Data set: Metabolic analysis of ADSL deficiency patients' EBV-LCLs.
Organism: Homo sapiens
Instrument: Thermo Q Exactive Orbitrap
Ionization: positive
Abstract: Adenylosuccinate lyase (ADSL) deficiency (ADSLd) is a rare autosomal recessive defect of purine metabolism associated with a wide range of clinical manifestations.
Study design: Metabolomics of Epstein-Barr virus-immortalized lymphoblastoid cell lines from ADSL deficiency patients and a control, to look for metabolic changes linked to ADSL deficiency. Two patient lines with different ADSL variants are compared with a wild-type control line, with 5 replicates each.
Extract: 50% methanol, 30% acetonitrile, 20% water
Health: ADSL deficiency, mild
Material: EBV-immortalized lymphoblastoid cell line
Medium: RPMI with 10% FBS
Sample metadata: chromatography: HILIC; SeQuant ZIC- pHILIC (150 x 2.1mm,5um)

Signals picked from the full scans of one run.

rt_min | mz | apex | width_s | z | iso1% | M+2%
13.59 | 318.264 | 8.7e4 | 20 | - | - | -
13.59 | 297.916 | 8.0e4 | 118 | - | - | -
13.61 | 103.087 | 2.2e5 | 17 | - | - | -
13.61 | 779.699 | 9.8e4 | 38 | - | - | -
13.63 | 246.110 | 1.0e5 | 49 | - | - | -
13.65 | 194.118 | 2.7e5 | 340 | - | - | -
13.65 | 131.082 | 1.1e5 | 279 | - | - | -
13.70 | 714.559 | 2.5e5 | 15 | - | - | -
13.70 | 270.148 | 1.6e5 | 87 | - | - | -
13.72 | 779.428 | 1.7e5 | 13 | - | - | -
13.72 | 404.848 | 9.4e4 | 52 | - | - | -
13.74 | 98.984 | 3.3e5 | 6 | - | - | -
13.74 | 212.064 | 1.2e5 | 37 | - | - | -
13.74 | 210.170 | 1.1e5 | 81 | - | - | -
13.76 | 235.129 | 3.7e5 | 15 | - | - | -
13.76 | 714.726 | 2.5e5 | 11 | - | - | -
13.76 | 444.031 | 2.0e5 | 26 | - | - | -
13.76 | 192.123 | 1.5e5 | 22 | - | - | -
13.76 | 388.190 | 9.5e4 | 19 | - | - | -
13.76 | 623.695 | 8.2e4 | 13 | - | - | -
13.78 | 714.475 | 1.1e5 | 19 | - | - | -
13.80 | 98.984 | 3.6e5 | 6 | - | - | -
13.80 | 340.884 | 8.7e4 | 72 | - | - | -
13.82 | 177.102 | 5.9e5 | 28 | 1 | 10 | -
13.82 | 714.644 | 3.5e5 | 9 | - | - | -
13.82 | 484.976 | 1.5e5 | 24 | - | - | -
13.82 | 399.144 | 1.1e5 | 41 | - | - | -
13.84 | 261.121 | 5.0e5 | 148 | 1 | 15 | -
13.84 | 502.002 | 3.6e5 | 26 | - | - | -
13.84 | 216.066 | 3.3e5 | 274 | - | - | -
13.84 | 212.105 | 1.8e5 | 26 | - | - | -
13.84 | 268.154 | 8.3e4 | 33 | - | - | -
13.89 | 464.081 | 2.3e5 | 9 | - | - | -
13.89 | 779.610 | 1.2e5 | 38 | - | - | -
13.91 | 715.062 | 1.4e5 | 10 | - | - | -
13.91 | 506.958 | 8.0e4 | 14 | - | - | -
13.93 | 98.984 | 3.6e5 | 8 | - | - | -
13.93 | 214.647 | 2.3e5 | 8 | - | - | -
13.93 | 139.050 | 1.4e5 | 10 | - | - | -
13.93 | 610.183 | 7.9e4 | 37 | - | - | -
13.93 | 223.096 | 7.8e4 | 43 | - | - | -
13.97 | 275.103 | 2.0e5 | 69 | - | - | -
13.97 | 111.067 | 1.6e5 | 268 | - | - | -
13.97 | 831.752 | 1.5e5 | 12 | - | - | -
13.99 | 779.519 | 1.3e5 | 18 | - | - | -
13.99 | 212.077 | 7.9e4 | 27 | - | - | -
14.02 | 714.894 | 1.5e5 | 49 | - | - | -
14.02 | 714.977 | 1.3e5 | 17 | - | - | -
14.02 | 623.193 | 8.1e4 | 12 | - | - | -
14.04 | 185.128 | 6.7e5 | 12 | 2 | 18 | -
14.04 | 139.050 | 1.3e5 | 17 | - | - | -
14.10 | 98.984 | 3.7e5 | 8 | - | - | -
14.10 | 298.187 | 2.0e5 | 15 | - | - | -
14.12 | 155.081 | 1.5e5 | 32 | - | - | -
14.14 | 112.039 | 8.1e4 | 6 | - | - | -
14.17 | 179.128 | 1.9e5 | 21 | - | - | -
14.17 | 598.067 | 9.7e4 | 6 | - | - | -
14.17 | 319.898 | 8.5e4 | 109 | - | - | -
14.19 | 357.249 | 3.3e5 | 14 | - | - | -
14.30 | 284.889 | 2.0e5 | 118 | - | - | -
14.30 | 242.907 | 9.1e4 | 137 | - | - | -
14.30 | 483.991 | 8.7e4 | 42 | - | - | -
14.30 | 341.880 | 8.6e4 | 74 | - | - | -
14.32 | 260.197 | 8.9e4 | 10 | - | - | -
14.34 | 87.092 | 3.2e5 | 114 | - | - | -
14.34 | 243.158 | 3.1e5 | 14 | - | - | -
14.36 | 164.930 | 7.2e5 | 203 | - | - | -
14.36 | 98.984 | 3.9e5 | 15 | - | - | -
14.38 | 306.871 | 1.3e5 | 119 | - | - | -
14.38 | 712.505 | 1.3e5 | 13 | - | - | -
14.38 | 220.925 | 1.0e5 | 96 | - | - | -
14.42 | 212.103 | 1.2e5 | 9 | - | - | -
14.45 | 212.104 | 1.7e5 | 26 | - | - | -
14.45 | 140.071 | 1.2e5 | 93 | - | - | -
14.45 | 173.081 | 1.0e5 | 116 | - | - | -
14.47 | 115.087 | 3.4e5 | 17 | - | - | -
14.47 | 455.081 | 2.2e5 | 12 | - | - | -
14.47 | 128.107 | 8.6e4 | 128 | - | - | -
14.49 | 139.050 | 1.5e5 | 29 | - | - | -
14.49 | 711.932 | 1.2e5 | 13 | - | - | -
14.51 | 712.649 | 9.1e4 | 31 | - | - | -
14.57 | 72.081 | 8.2e4 | 18 | - | - | -
14.59 | 212.104 | 1.6e5 | 69 | - | - | -
14.62 | 98.984 | 3.6e5 | 15 | - | - | -
14.62 | 189.135 | 1.7e5 | 14 | - | - | -
14.62 | 183.111 | 9.4e4 | 23 | - | - | -
14.64 | 222.170 | 1.5e5 | 397 | - | - | -
14.64 | 714.645 | 9.3e4 | 6 | - | - | -
14.64 | 264.159 | 8.9e4 | 227 | - | - | -
14.68 | 186.124 | 1.6e5 | 33 | - | - | -
14.68 | 204.922 | 1.6e5 | 132 | - | - | -
14.70 | 98.984 | 3.4e5 | 8 | - | - | -
14.72 | 255.097 | 1.7e5 | 17 | - | - | -
14.72 | 158.118 | 1.2e5 | 37 | - | - | -
14.72 | 468.389 | 8.2e4 | 59 | - | - | -
14.74 | 175.144 | 4.0e5 | 14 | - | - | -
14.74 | 830.921 | 9.5e4 | 42 | - | - | -
14.76 | 711.933 | 8.4e4 | 9 | - | - | -
14.76 | 237.196 | 8.2e4 | 155 | - | - | -
14.79 | 621.068 | 1.7e5 | 17 | - | - | -
